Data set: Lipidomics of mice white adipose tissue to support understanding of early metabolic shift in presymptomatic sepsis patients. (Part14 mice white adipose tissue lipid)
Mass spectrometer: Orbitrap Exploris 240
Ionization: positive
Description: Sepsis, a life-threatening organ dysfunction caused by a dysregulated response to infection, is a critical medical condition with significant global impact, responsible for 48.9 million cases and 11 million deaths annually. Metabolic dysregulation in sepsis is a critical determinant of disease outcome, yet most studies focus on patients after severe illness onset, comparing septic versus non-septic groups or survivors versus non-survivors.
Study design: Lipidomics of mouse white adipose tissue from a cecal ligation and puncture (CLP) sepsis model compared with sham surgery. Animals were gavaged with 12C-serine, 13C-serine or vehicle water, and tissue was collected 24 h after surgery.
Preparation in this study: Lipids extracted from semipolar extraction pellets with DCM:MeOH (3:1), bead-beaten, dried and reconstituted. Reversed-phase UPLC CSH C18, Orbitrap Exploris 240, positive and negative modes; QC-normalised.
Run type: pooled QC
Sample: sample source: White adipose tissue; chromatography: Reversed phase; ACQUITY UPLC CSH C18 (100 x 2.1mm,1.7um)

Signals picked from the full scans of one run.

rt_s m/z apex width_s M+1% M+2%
845 631.567 7.3e5 3 - -
845 653.549 6.0e5 3 - -
846 1158.289 3.4e6 5 - -
846 1452.150 1.8e6 3 106 -
846 1297.354 1.5e6 3 93 90
846 1388.289 1.5e6 27 - -
846 1101.217 1.4e6 5 86 46
846 1151.319 9.6e5 11 - -
846 1138.172 9.0e5 6 - -
846 1100.218 8.8e5 8 - -
846 1118.363 7.6e5 5 - -
846 634.613 6.9e5 3 - -
846 1306.292 6.5e5 3 114 -
846 778.232 5.6e5 6 - -
847 1144.272 6.3e6 5 99 82
847 1190.312 5.5e6 5 111 -
847 1159.289 4.7e6 5 108 73
847 1138.251 4.0e6 5 36 -
847 1262.358 2.8e6 3 - -
847 982.253 2.7e6 5 82 101
847 1252.223 2.6e6 6 70 45
847 1250.222 1.9e6 5 106 -
847 1143.264 1.6e6 3 - -
847 1142.264 1.3e6 3 - -
847 1010.251 1.2e6 3 80 91
847 1421.273 7.4e5 9 - -
848 686.606 7.1e6 4 46 -
848 1263.357 3.7e6 3 101 84
848 1024.340 1.9e6 3 72 68
848 1354.253 1.8e6 6 - -
848 1052.372 1.5e6 3 105 80
848 1140.205 1.4e6 5 92 -
848 1038.353 8.7e5 3 - -
848 1155.184 8.3e5 5 96 102
848 798.682 6.6e5 3 - -
848 702.580 6.4e5 3 - -
848 662.572 1.8e6 4 39 -
848 1039.357 1.0e6 3 - -
848 660.590 9.9e5 3 - -
848 1372.268 8.7e5 6 - -
848 918.694 6.7e5 4 - -
848 1166.283 5.9e5 5 - -
848 300.145 5.5e5 10 - -
849 701.512 2.7e6 3 46 -
849 638.609 1.9e6 3 46 -
849 1223.255 1.6e6 3 - -
849 620.598 1.2e6 3 - -
849 1481.241 1.0e6 9 - -
849 1182.416 9.8e5 3 - -
849 1100.303 9.6e5 5 101 -
849 803.698 8.5e5 6 - -
850 1271.258 6.1e6 5 - -
850 1323.323 5.4e6 14 - -
850 1219.258 5.1e6 3 93 -
850 685.538 4.8e6 3 42 -
850 1325.321 4.5e6 14 60 37
850 736.644 3.2e6 3 50 14
850 722.630 2.6e6 3 40 -
850 770.258 2.4e6 3 69 -
850 1202.226 2.4e6 3 115 -
850 1355.254 2.1e6 5 83 76
850 722.528 1.6e6 33 - -
850 1476.243 1.5e6 9 - -
850 1253.333 1.4e6 3 85 -
850 1183.417 1.3e6 3 88 -
850 763.586 1.3e6 3 - -
850 1273.257 1.2e6 9 - -
850 1252.332 1.1e6 3 - -
850 1144.182 8.1e5 3 - -
850 610.625 5.4e5 9 - -
850 888.303 3.8e6 3 81 62
850 748.645 2.4e6 3 49 -
850 708.512 1.7e6 13 - -
850 699.554 1.5e6 3 - -
850 804.706 1.3e6 3 - -
850 685.436 1.1e6 3 - -
850 814.692 8.4e5 3 - -
851 1280.368 5.3e6 8 86 101
851 1265.329 2.1e6 4 - -
851 1267.345 1.5e6 9 85 -
852 1295.104 2.8e6 5 114 -
852 758.258 2.7e6 3 60 62
852 711.554 2.5e6 4 - -
852 1294.566 7.1e6 4 - -
852 1294.162 6.8e6 3 117 -
852 203.086 4.9e6 5 - -
852 355.070 3.8e6 5 - -
852 359.029 3.6e6 3 - -
852 299.062 3.5e6 3 - -
852 1321.379 3.4e6 4 - -
852 1335.392 3.1e6 5 - -
852 1279.340 2.2e6 3 - -
852 268.979 2.2e6 6 - -
852 837.681 1.9e6 6 59 -
852 323.848 1.9e6 3 - -
852 227.452 1.4e6 3 - -
852 702.214 1.3e6 31 - -
852 777.233 1.3e6 10 - -
852 324.346 1.3e6 4 - -
852 324.596 1.3e6 4 - -
852 415.037 1.2e6 3 - -
852 445.120 1.1e6 5 - -
852 744.615 7.0e5 4 - -
853 1261.326 5.5e6 3 67 -
853 1259.333 3.3e6 3 92 -
853 1295.624 2.9e6 4 115 -
853 818.663 2.4e6 6 54 -
853 323.597 1.9e6 3 - -
853 285.010 1.8e6 5 - -
853 324.097 1.8e6 3 - -
853 1310.381 1.7e6 3 - -
853 324.085 1.5e6 4 - -
853 429.090 1.4e6 4 - -
853 324.336 1.2e6 3 - -
853 1309.381 1.1e6 4 - -
853 850.251 9.6e5 32 - -
853 297.082 6.4e5 6 - -
854 1281.365 4.9e6 7 - -
854 1285.274 1.2e6 6 - -
854 1190.263 1.0e6 10 86 102
854 778.588 8.5e5 12 - -
855 750.661 4.5e6 4 48 -
855 643.527 3.2e6 4 41 -
855 715.527 3.0e6 3 62 -
855 1356.317 2.9e6 5 - -
855 1161.347 2.8e6 3 116 77
855 1150.313 1.3e6 5 - -
855 313.274 8.5e5 3 - -
855 680.620 8.1e5 3 - -
855 635.502 5.0e6 3 44 14
855 844.679 3.7e6 5 61 -
855 736.645 2.8e6 3 62 -
855 722.630 2.5e6 3 - -
855 828.692 1.4e6 3 - -
855 1412.382 1.0e6 6 130 -
855 814.692 9.8e5 5 - -
855 341.305 9.3e5 5 - -
855 597.545 9.2e5 3 - -
855 850.674 6.6e5 3 - -
855 801.681 5.8e5 5 - -
856 758.630 4.1e6 4 60 17
856 763.584 1.7e6 3 - -
856 1308.299 1.1e6 6 - -
856 647.459 7.3e5 6 - -
856 983.259 6.3e5 3 - -
856 1329.309 6.1e5 7 - -
856 1269.339 5.6e5 8 - -
857 751.586 3.4e6 4 53 -
857 894.695 2.0e6 5 63 -
857 802.692 1.7e6 4 78 -
857 1310.301 1.6e6 5 70 57
857 767.559 1.6e6 4 42 -
857 788.676 1.4e6 4 - -
857 1445.381 1.3e6 5 112 89
857 1242.081 9.0e5 3 - -
857 775.665 8.0e5 5 - -
857 1334.219 5.9e5 10 - -
857 779.558 5.5e5 4 - -
857 1112.340 4.4e6 4 105 -
857 1123.241 1.4e6 9 - -
857 1084.306 1.3e6 4 93 101
857 1160.281 1.2e6 8 74 47
857 1341.335 1.1e6 4 107 -
857 1098.322 1.1e6 5 - -
857 565.567 8.3e5 16 - -
857 1099.214 7.7e5 4 - -
858 1156.394 5.6e6 4 100 101
858 640.588 5.2e6 5 47 -
858 645.543 4.2e6 4 36 -
858 1115.194 3.9e6 3 - -
858 359.029 3.0e6 3 28 -
858 1155.382 2.9e6 3 - -
858 355.070 2.6e6 3 19 -
858 1117.516 2.3e6 4 - -
858 299.062 2.2e6 4 - -
858 1100.326 2.1e6 5 - -
858 1141.368 1.9e6 3 - -
858 1099.328 1.8e6 4 - -
858 268.979 1.5e6 3 - -
858 1391.191 1.2e6 6 66 -
858 716.641 1.0e6 4 - -
858 722.529 9.5e5 6 46 -
858 1147.266 8.2e5 7 - -
858 279.093 6.8e5 3 - -
858 278.843 6.5e5 3 - -
858 304.300 6.1e5 8 - -
859 666.603 4.8e6 4 47 18
859 1115.516 3.6e6 3 - -
859 671.559 3.4e6 4 51 -
859 1037.269 2.7e6 3 79 89
859 661.517 1.4e6 4 - -
859 285.010 1.1e6 3 - -
859 721.593 7.6e5 3 - -
859 1178.304 6.6e5 5 - -
859 227.451 5.8e5 3 - -
859 1186.358 5.8e6 3 - -
859 950.286 2.0e6 3 80 75
859 1355.335 9.6e5 6 - -
859 784.645 9.1e5 5 - -
859 1131.360 7.3e5 3 - -
